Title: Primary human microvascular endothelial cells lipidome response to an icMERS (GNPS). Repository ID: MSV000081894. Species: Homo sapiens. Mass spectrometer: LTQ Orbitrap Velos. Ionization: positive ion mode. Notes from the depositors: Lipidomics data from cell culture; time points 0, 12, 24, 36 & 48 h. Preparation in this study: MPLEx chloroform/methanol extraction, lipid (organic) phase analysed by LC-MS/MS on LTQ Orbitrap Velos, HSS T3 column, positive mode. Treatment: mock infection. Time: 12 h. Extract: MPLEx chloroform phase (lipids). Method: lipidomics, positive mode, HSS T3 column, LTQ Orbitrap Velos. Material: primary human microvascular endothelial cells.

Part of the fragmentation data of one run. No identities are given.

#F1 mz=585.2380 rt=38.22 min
BEGIN PEAKS
211.1508	26%
340.0157	17%
419.2786	2%
442.3910	1%
475.3583	2%
529.3565	8%
565.4431	2%
566.6522	5%
567.5867	22%
568.2393	100%
END PEAKS

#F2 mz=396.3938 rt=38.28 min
BEGIN PEAKS
112.0643	3%
123.0580	3%
125.1571	3%
130.0874	4%
165.1682	2%
191.2149	2%
209.1732	2%
234.8875	2%
249.3019	2%
256.1386	3%
267.3070	3%
298.3019	3%
309.3605	2%
310.3002	4%
312.3854	3%
320.3938	3%
336.3806	14%
338.4018	6%
341.3054	2%
350.3932	8%
351.3353	7%
354.4351	21%
355.4305	3%
360.4188	12%
361.3673	3%
368.4019	21%
378.4228	100%
379.3802	20%
END PEAKS

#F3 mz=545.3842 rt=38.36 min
BEGIN PEAKS
123.1418	4%
139.0853	2%
151.0403	3%
165.1626	3%
227.2347	2%
307.3146	2%
321.3263	2%
355.3487	3%
405.3997	5%
415.3180	3%
419.3778	4%
432.3954	7%
433.3416	9%
443.3894	2%
461.6549	2%
471.4553	11%
482.5786	8%
485.5404	4%
488.3330	18%
489.4152	100%
499.4781	12%
500.3835	62%
501.5417	3%
503.5010	2%
509.4741	9%
510.5595	3%
527.4182	89%
528.4057	14%
END PEAKS

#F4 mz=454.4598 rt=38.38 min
BEGIN PEAKS
165.1839	2%
207.2575	2%
211.1513	2%
239.2581	4%
251.2274	1%
267.2556	3%
287.2598	1%
324.4046	2%
328.3592	2%
329.2032	3%
339.3012	2%
341.2608	1%
352.3949	1%
354.4085	1%
366.2995	2%
367.2544	2%
381.2667	1%
385.0886	1%
394.4116	9%
396.3168	1%
399.2712	1%
409.4340	5%
412.4656	1%
422.4705	6%
423.4087	1%
435.8906	2%
436.5107	30%
437.4047	100%
END PEAKS

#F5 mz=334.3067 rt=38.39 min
BEGIN PEAKS
92.9951	2%
103.9546	2%
109.1007	3%
143.1623	1%
192.1198	2%
196.1716	2%
278.0934	23%
316.2987	3%
334.3082	100%
END PEAKS

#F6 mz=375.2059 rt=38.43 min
BEGIN PEAKS
123.1395	5%
137.1631	2%
151.1628	2%
163.2062	1%
191.1814	1%
193.2013	2%
207.1606	3%
235.2580	2%
247.2448	1%
263.1205	5%
273.2503	1%
293.2221	4%
302.3776	1%
305.3456	1%
319.1463	100%
320.1520	13%
357.4123	11%
358.2714	5%
END PEAKS

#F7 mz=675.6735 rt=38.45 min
BEGIN PEAKS
104.9481	7%
123.9487	6%
140.9856	6%
158.1969	6%
184.0730	100%
185.0761	27%
186.0763	12%
245.0504	7%
257.0109	5%
293.3202	6%
303.3043	9%
321.3134	15%
338.3401	38%
376.4083	7%
619.3596	8%
END PEAKS

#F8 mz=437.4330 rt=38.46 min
BEGIN PEAKS
95.0850	46%
97.1007	71%
107.0850	4%
109.1008	100%
111.1164	80%
121.1008	5%
123.1165	79%
125.1321	32%
127.1114	18%
135.1166	7%
137.1322	54%
138.1272	6%
139.1478	8%
149.1321	21%
151.1478	74%
153.1382	5%
163.1470	5%
165.1633	23%
177.1633	7%
179.1791	12%
191.1790	23%
193.1946	14%
207.2102	6%
233.2256	8%
235.2415	4%
275.2729	4%
381.2898	9%
437.4361	9%
END PEAKS

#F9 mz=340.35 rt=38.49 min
BEGIN PEAKS
95.1248	1%
98.1170	1%
109.1318	1%
111.1277	1%
112.1267	1%
114.1197	1%
136.1740	2%
164.2013	1%
171.2237	2%
178.1917	1%
199.1903	2%
213.1592	2%
214.1992	2%
227.2298	2%
228.2756	2%
241.2465	2%
242.2632	2%
255.2791	2%
256.2559	3%
269.3010	1%
270.3337	4%
284.2975	5%
303.3355	4%
304.3737	6%
305.3059	45%
305.9616	1%
322.3033	12%
323.3423	100%
END PEAKS

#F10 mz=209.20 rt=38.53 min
BEGIN PEAKS
83.0063	1%
111.1521	2%
113.0890	1%
121.1400	1%
127.1014	1%
149.0197	80%
151.1390	5%
152.0249	1%
167.0536	45%
167.9506	1%
177.2048	1%
181.1389	1%
191.1082	100%
191.9245	2%
209.1978	5%
END PEAKS

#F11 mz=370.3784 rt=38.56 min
BEGIN PEAKS
93.0501	1%
95.0857	2%
97.1006	2%
106.0858	2%
111.1166	2%
123.1171	2%
142.1213	2%
282.3146	4%
284.3300	13%
300.9948	1%
310.3097	8%
310.3446	3%
314.1863	17%
324.3246	7%
325.3286	13%
340.3573	6%
342.3719	10%
352.3565	100%
355.2286	1%
END PEAKS

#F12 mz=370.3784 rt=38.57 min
BEGIN PEAKS
113.0527	1%
284.3220	3%
296.3348	2%
311.3473	1%
314.3108	8%
315.2090	2%
325.3049	6%
328.2923	2%
335.3884	2%
340.3834	2%
342.4147	4%
352.3712	100%
353.2847	10%
355.0750	3%
END PEAKS

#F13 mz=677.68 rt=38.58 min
BEGIN PEAKS
129.8557	4%
184.0728	100%
185.0760	13%
297.3675	4%
315.0074	4%
395.2677	46%
561.0489	5%
584.0699	5%
626.6699	5%
670.1755	5%
END PEAKS

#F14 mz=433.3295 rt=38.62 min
BEGIN PEAKS
83.1103	3%
85.1213	24%
127.0948	34%
149.0866	6%
163.0835	3%
166.9863	6%
181.0759	2%
261.1671	2%
263.3209	2%
274.2628	2%
275.1648	25%
279.2081	2%
289.1306	19%
293.1391	45%
307.1537	31%
321.2341	5%
335.2697	3%
349.3223	3%
363.3658	3%
375.4280	8%
377.1598	100%
377.8717	5%
387.4653	2%
389.4227	2%
397.4544	4%
405.4361	2%
415.4585	31%
416.4134	6%
END PEAKS

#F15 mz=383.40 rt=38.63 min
BEGIN PEAKS
98.1165	4%
137.1330	6%
153.1246	3%
165.2118	4%
170.2070	8%
247.2821	5%
253.2120	5%
255.2788	4%
263.2953	3%
267.2988	3%
268.2785	4%
269.3286	8%
281.2362	4%
284.3242	6%
295.2773	4%
298.1576	4%
308.3676	4%
309.3609	10%
323.3463	16%
325.1843	3%
327.2321	12%
337.3976	6%
341.3428	9%
347.2947	11%
354.6573	7%
355.4302	74%
365.3466	100%
366.3745	11%
END PEAKS

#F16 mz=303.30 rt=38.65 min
BEGIN PEAKS
81.0636	17%
83.0891	8%
93.0914	5%
97.1028	11%
107.0725	12%
109.1081	19%
111.1010	9%
121.0857	33%
123.1024	18%
125.1459	3%
135.0979	66%
137.0994	16%
149.1229	70%
151.1181	9%
163.1198	54%
165.1557	7%
177.1624	40%
191.1757	30%
193.1774	13%
205.1950	33%
219.1661	28%
221.2609	18%
233.1813	22%
247.2333	29%
261.2260	16%
275.2742	7%
285.2749	3%
303.2963	100%
END PEAKS

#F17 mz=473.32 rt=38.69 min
BEGIN PEAKS
305.1301	2%
361.1917	45%
417.2542	73%
473.3163	100%
END PEAKS

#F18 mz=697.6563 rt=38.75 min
BEGIN PEAKS
227.2279	29%
283.3484	26%
314.3668	8%
324.3690	11%
384.3607	46%
413.3571	13%
449.3685	8%
457.0607	10%
565.7913	11%
581.4716	10%
595.5293	8%
599.6289	37%
600.6828	13%
612.6083	10%
621.6862	10%
628.0236	8%
637.6594	32%
638.6122	25%
639.4968	19%
641.5043	10%
652.7030	11%
663.8030	8%
667.9806	20%
676.1994	10%
679.5145	58%
680.4354	100%
681.4233	27%
689.1789	16%
END PEAKS

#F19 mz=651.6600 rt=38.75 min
BEGIN PEAKS
91.0539	2%
93.0695	1%
95.0849	1%
107.0854	1%
109.1009	1%
117.0693	2%
123.1154	1%
131.0853	2%
184.0731	2%
340.0026	2%
483.1916	8%
539.2533	100%
595.3163	95%
END PEAKS

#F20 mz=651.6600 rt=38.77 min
BEGIN PEAKS
312.3321	16%
313.3490	29%
326.3899	19%
338.4170	2%
339.3436	4%
340.4014	4%
341.4061	2%
539.2773	11%
540.2985	2%
591.3647	1%
593.4551	1%
595.3270	100%
596.3490	25%
633.6008	2%
634.5386	3%
END PEAKS

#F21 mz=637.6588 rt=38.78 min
BEGIN PEAKS
90.8853	6%
116.9902	6%
163.0754	13%
179.1069	7%
207.1648	6%
244.8022	6%
381.7471	6%
393.0860	11%
401.1860	18%
402.1899	41%
403.1929	39%
430.2208	9%
431.2263	7%
457.2499	9%
458.2512	40%
459.2546	56%
479.8933	6%
524.2582	6%
525.2117	40%
525.2936	7%
563.3309	8%
581.2425	100%
607.5648	5%
END PEAKS

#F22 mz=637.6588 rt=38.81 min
BEGIN PEAKS
312.2771	12%
325.2417	2%
326.3889	90%
339.3389	1%
340.1422	1%
363.1290	1%
398.1525	2%
419.3083	1%
457.3793	1%
458.2787	5%
459.2362	7%
489.1904	1%
505.5302	1%
507.5260	2%
513.4824	2%
515.4538	2%
521.4877	1%
525.3004	7%
563.4160	6%
577.6536	2%
579.4435	3%
580.5328	11%
581.3533	100%
582.3187	21%
605.6763	2%
619.4699	9%
620.4877	7%
629.3458	7%
END PEAKS

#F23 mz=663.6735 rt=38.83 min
BEGIN PEAKS
112.9077	2%
145.0026	2%
184.0730	20%
185.0767	4%
193.1416	3%
349.8412	2%
439.2017	15%
495.2639	100%
503.4739	2%
505.9902	2%
551.3286	66%
602.3005	2%
607.3957	22%
END PEAKS

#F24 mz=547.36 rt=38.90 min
BEGIN PEAKS
95.0851	2%
97.1010	2%
109.1006	5%
111.1164	1%
121.0998	1%
123.0802	2%
123.1163	4%
149.1313	1%
151.1467	2%
153.1279	1%
155.1073	1%
210.1847	100%
227.2113	44%
308.1981	2%
309.1998	2%
446.2821	1%
462.3722	1%
463.3712	1%
473.4349	1%
502.3420	2%
512.4745	1%
529.4523	1%
529.5057	5%
530.4905	11%
END PEAKS

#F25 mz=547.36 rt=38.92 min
BEGIN PEAKS
151.1813	3%
193.2330	3%
209.1658	3%
210.1617	99%
227.2672	30%
263.1449	3%
308.2795	6%
309.3031	6%
337.2890	5%
375.4387	3%
394.4484	5%
417.3365	5%
459.4502	9%
463.4752	5%
473.4756	4%
485.5504	4%
487.5107	13%
488.4585	4%
489.5471	18%
491.4008	11%
501.6095	6%
502.4587	20%
503.3629	3%
511.5981	10%
512.5434	7%
528.7676	11%
529.5405	94%
530.5240	100%
END PEAKS

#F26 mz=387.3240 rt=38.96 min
BEGIN PEAKS
145.0620	1%
149.1243	1%
173.1299	9%
187.1030	1%
201.1372	100%
217.1401	1%
219.1107	9%
233.2126	1%
243.1526	5%
261.2329	1%
331.1733	9%
352.3862	4%
369.2781	9%
370.3408	12%
END PEAKS

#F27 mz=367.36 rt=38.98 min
BEGIN PEAKS
95.0826	4%
97.1272	4%
111.1523	6%
123.0955	6%
137.1837	3%
151.1904	3%
163.1548	3%
165.2160	4%
185.2044	4%
191.2125	4%
199.1775	5%
207.2377	3%
213.2589	5%
227.2293	9%
233.2555	4%
241.2502	7%
255.2631	11%
265.2729	3%
269.2507	13%
283.2781	9%
293.3404	3%
297.3065	9%
309.3367	4%
311.2060	15%
325.3563	5%
331.3600	15%
349.3228	100%
350.4105	6%
END PEAKS

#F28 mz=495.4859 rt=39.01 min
BEGIN PEAKS
140.1503	3%
155.1455	4%
191.1553	3%
208.1612	4%
223.2304	3%
270.2711	4%
281.2371	3%
308.2981	3%
309.3811	9%
325.3358	5%
383.3401	5%
421.4384	4%
432.5070	5%
433.4240	5%
435.4746	5%
437.5346	12%
438.7390	4%
439.3902	28%
440.2226	6%
448.4527	89%
449.5225	10%
459.4312	6%
460.4238	3%
467.4870	6%
477.4037	100%
478.5224	72%
479.4838	3%
480.4642	3%
END PEAKS

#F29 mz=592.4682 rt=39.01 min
BEGIN PEAKS
104.1064	100%
124.9993	9%
166.0623	1%
184.0728	43%
592.4679	13%
END PEAKS

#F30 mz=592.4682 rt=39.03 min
BEGIN PEAKS
184.1402	8%
249.2478	4%
282.3460	9%
308.3312	8%
338.7370	4%
391.3646	9%
392.4338	4%
448.4794	5%
479.4987	5%
480.4776	10%
490.5844	5%
515.4411	6%
516.5846	6%
518.5516	4%
521.8292	4%
529.5493	5%
531.4175	12%
532.5734	12%
533.5797	8%
534.4125	9%
535.3881	10%
536.3961	30%
546.5580	6%
547.6329	9%
556.9778	6%
557.6710	5%
574.4668	100%
575.4362	31%
END PEAKS

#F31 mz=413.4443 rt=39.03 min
BEGIN PEAKS
97.0999	6%
103.9757	5%
109.1011	11%
111.1148	5%
123.0395	6%
149.0589	7%
161.1345	6%
171.0052	10%
189.0150	24%
193.7794	5%
194.7870	5%
245.1541	18%
266.8723	5%
274.3080	4%
278.7564	4%
287.2001	9%
301.1398	100%
302.1432	14%
318.0920	5%
336.8559	5%
353.3527	7%
395.3308	9%
395.4020	12%
395.4349	8%
END PEAKS

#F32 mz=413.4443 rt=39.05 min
BEGIN PEAKS
123.1555	7%
149.1433	6%
169.2083	7%
217.1287	12%
231.1945	8%
245.2046	23%
255.2257	7%
283.2237	8%
287.1334	12%
300.2625	7%
301.1419	48%
313.2583	9%
323.3300	9%
324.3531	10%
325.2868	6%
343.3794	8%
353.3230	19%
355.3449	14%
356.3910	10%
357.3802	41%
366.2943	26%
367.3492	7%
368.3687	15%
369.3510	8%
371.3648	8%
383.3431	8%
395.3726	100%
396.2991	68%
END PEAKS

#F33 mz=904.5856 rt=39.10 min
BEGIN PEAKS
185.8579	8%
227.2382	11%
255.1549	7%
287.1006	24%
507.3737	6%
589.5869	7%
603.5936	8%
623.6669	7%
646.6255	9%
650.0057	11%
660.5687	6%
680.5635	6%
719.7711	11%
769.7969	8%
774.5385	6%
785.6630	6%
797.1748	7%
812.7635	34%
813.5405	100%
816.9474	9%
817.6112	38%
819.6990	11%
844.7770	12%
849.0991	7%
865.2853	26%
874.9139	12%
886.8546	50%
887.6990	42%
END PEAKS

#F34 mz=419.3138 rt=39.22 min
BEGIN PEAKS
113.0856	4%
123.1406	1%
127.0698	62%
141.1089	6%
149.0195	20%
167.1119	2%
179.2034	1%
181.1447	3%
191.2019	1%
233.1654	1%
261.0944	9%
273.2865	2%
275.1288	100%
279.1606	4%
289.2208	9%
293.2068	24%
307.2100	3%
335.3113	1%
363.3115	4%
373.2046	1%
401.3835	17%
402.3949	2%
END PEAKS

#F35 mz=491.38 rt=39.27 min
BEGIN PEAKS
123.0857	4%
151.1766	2%
165.1147	3%
205.2483	2%
206.9363	2%
270.2359	7%
307.3361	2%
347.3351	2%
373.4336	2%
375.4461	2%
379.2851	3%
391.2625	3%
415.4179	2%
417.3781	2%
429.2682	2%
431.4117	9%
433.4670	15%
434.2734	2%
435.3264	7%
445.4096	3%
447.3627	3%
449.4855	2%
455.4447	10%
459.5239	2%
471.7539	2%
473.4489	100%
474.4201	8%
482.8927	5%
END PEAKS

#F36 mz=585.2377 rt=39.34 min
BEGIN PEAKS
211.1965	20%
340.0298	12%
538.5208	2%
566.1431	2%
568.1097	100%
END PEAKS

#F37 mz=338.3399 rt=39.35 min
BEGIN PEAKS
81.0906	1%
97.1188	3%
109.1100	2%
111.1082	3%
121.1148	1%
123.1431	2%
135.1153	2%
139.1741	1%
142.1235	2%
149.1289	3%
156.1064	2%
163.1409	3%
167.1467	1%
170.1756	3%
177.1875	2%
184.1899	3%
198.2394	4%
212.2712	5%
219.2716	2%
223.2448	1%
226.2546	5%
240.2231	5%
254.2715	5%
268.2807	5%
282.2917	3%
296.3672	2%
303.3429	49%
321.3703	100%
END PEAKS

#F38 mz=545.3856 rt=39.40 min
BEGIN PEAKS
123.1581	4%
233.2363	3%
292.3268	6%
293.3163	7%
307.2795	4%
309.2526	5%
342.3284	3%
391.4512	3%
432.4543	6%
433.4142	9%
457.3223	3%
461.4143	3%
471.3704	12%
482.6944	5%
485.4817	6%
487.5761	15%
489.2556	87%
490.0147	4%
499.4213	18%
500.3418	100%
502.4305	4%
503.5351	4%
509.6725	6%
510.4282	5%
514.4158	3%
526.5913	4%
527.4937	98%
528.4772	16%
END PEAKS

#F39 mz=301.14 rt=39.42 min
BEGIN PEAKS
101.1347	1%
127.0961	1%
140.1714	1%
149.1842	2%
157.2050	2%
169.1029	1%
177.1838	2%
181.2281	1%
187.1293	1%
189.1342	1%
191.1991	1%
197.1542	1%
199.1819	1%
213.2437	1%
215.1705	1%
217.2592	3%
241.2807	2%
242.2200	1%
243.2680	2%
245.2615	8%
255.3145	7%
256.1993	1%
257.2121	2%
259.2218	4%
266.7221	1%
282.7525	5%
284.3571	3%
301.1436	100%
END PEAKS

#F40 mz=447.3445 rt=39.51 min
BEGIN PEAKS
83.0535	5%
123.1343	6%
137.1829	4%
141.1197	84%
149.0938	9%
153.1820	3%
193.2347	3%
224.2774	3%
233.2412	3%
237.1831	4%
277.2537	3%
287.2651	6%
289.1162	100%
305.3773	8%
307.2135	44%
317.2307	4%
321.3292	5%
334.6574	3%
363.3874	6%
387.3262	4%
389.4481	11%
391.2435	52%
401.4662	5%
405.3815	3%
411.4435	6%
429.4209	90%
430.3763	8%
431.2355	8%
END PEAKS

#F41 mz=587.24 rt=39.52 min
BEGIN PEAKS
211.1792	15%
212.2234	4%
213.2608	4%
233.1318	2%
250.1926	31%
340.1957	2%
341.1834	3%
342.0558	8%
345.2086	2%
346.2344	3%
423.3499	2%
457.3051	5%
458.2473	11%
475.4470	2%
499.4468	3%
503.6762	2%
515.2803	2%
526.4670	2%
527.5404	4%
529.5324	6%
531.4161	4%
541.4393	2%
545.5671	2%
551.3773	3%
560.8710	1%
568.2922	6%
569.6934	61%
570.3712	100%
END PEAKS

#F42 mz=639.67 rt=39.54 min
BEGIN PEAKS
313.3815	10%
326.3707	29%
327.4047	67%
339.3440	11%
397.2130	7%
399.4298	8%
411.4304	7%
454.9005	7%
499.5385	9%
507.5416	16%
527.5049	8%
538.4955	13%
551.4032	10%
555.5997	7%
565.5771	16%
575.5670	10%
579.6508	29%
580.8471	8%
581.5881	14%
582.4580	12%
583.4755	93%
584.4525	30%
595.7215	9%
596.5193	8%
597.4393	10%
603.6780	18%
621.5095	100%
622.6475	29%
END PEAKS

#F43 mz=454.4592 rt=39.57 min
BEGIN PEAKS
125.1012	2%
139.1728	2%
207.2507	3%
239.2589	4%
267.2611	7%
283.2011	2%
305.0982	2%
315.1287	5%
324.3774	3%
329.2929	9%
333.0451	3%
342.2932	2%
352.3810	4%
353.2961	2%
366.3825	2%
394.4302	4%
395.3237	2%
398.4833	4%
399.3130	2%
408.4557	4%
409.4296	4%
418.4132	5%
419.4575	4%
422.4342	3%
426.4243	2%
436.4630	48%
437.4026	100%
438.1087	2%
END PEAKS

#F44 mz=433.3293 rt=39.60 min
BEGIN PEAKS
85.1197	64%
99.1320	24%
127.1424	88%
141.1376	100%
149.0178	10%
167.1643	4%
223.2639	1%
261.2286	1%
272.7310	2%
275.0912	83%
279.3079	2%
289.1175	68%
289.8582	2%
291.8271	2%
293.1768	68%
306.3013	2%
307.1889	50%
321.3092	2%
335.3757	2%
363.4151	2%
375.4469	3%
377.3064	5%
389.3071	1%
397.4682	1%
415.4341	15%
416.3466	2%
END PEAKS

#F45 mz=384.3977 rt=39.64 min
BEGIN PEAKS
97.1003	2%
106.8646	2%
107.0099	2%
130.9590	2%
138.8478	2%
170.1339	2%
176.8295	2%
230.0712	2%
270.8550	2%
289.7446	2%
294.2140	2%
298.3073	3%
310.3092	40%
323.3298	100%
324.3611	3%
328.3570	16%
338.3768	14%
342.3700	3%
354.3701	3%
366.3719	87%
END PEAKS

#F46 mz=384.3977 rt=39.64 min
BEGIN PEAKS
272.2815	1%
310.2619	5%
323.3426	32%
342.3482	2%
356.4042	1%
366.3946	100%
367.3568	9%
END PEAKS

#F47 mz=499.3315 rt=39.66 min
BEGIN PEAKS
331.1448	1%
387.2072	18%
443.2698	100%
499.3320	16%
END PEAKS

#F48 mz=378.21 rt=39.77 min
BEGIN PEAKS
99.0504	17%
113.1133	12%
127.0391	5%
138.1376	7%
141.1747	8%
151.0898	7%
155.1002	7%
178.1539	5%
191.1331	4%
207.2021	4%
221.2417	4%
231.1024	10%
248.0139	11%
280.3465	5%
304.3320	10%
318.3778	7%
321.2056	8%
322.2805	15%
327.2885	6%
332.7567	7%
333.3608	6%
343.2571	4%
346.3369	18%
348.3293	52%
360.3310	100%
361.3336	29%
363.2918	7%
369.9303	5%
END PEAKS

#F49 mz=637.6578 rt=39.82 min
BEGIN PEAKS
326.3690	100%
459.3351	1%
515.5399	1%
525.3007	2%
577.7028	1%
581.3279	28%
582.3629	4%
619.5465	5%
620.5155	2%
629.1212	5%
END PEAKS

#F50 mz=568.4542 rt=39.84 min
BEGIN PEAKS
102.0908	1%
123.1165	18%
311.2935	9%
328.3202	4%
368.3512	100%
394.3669	5%
450.4292	1%
568.4551	32%
END PEAKS

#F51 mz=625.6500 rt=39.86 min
BEGIN PEAKS
91.0537	3%
93.0690	1%
95.0850	3%
105.0694	34%
109.1006	1%
119.0490	1%
119.0860	1%
121.1011	2%
135.0806	2%
135.1169	1%
312.3251	52%
313.3285	100%
314.3319	48%
339.2896	3%
END PEAKS
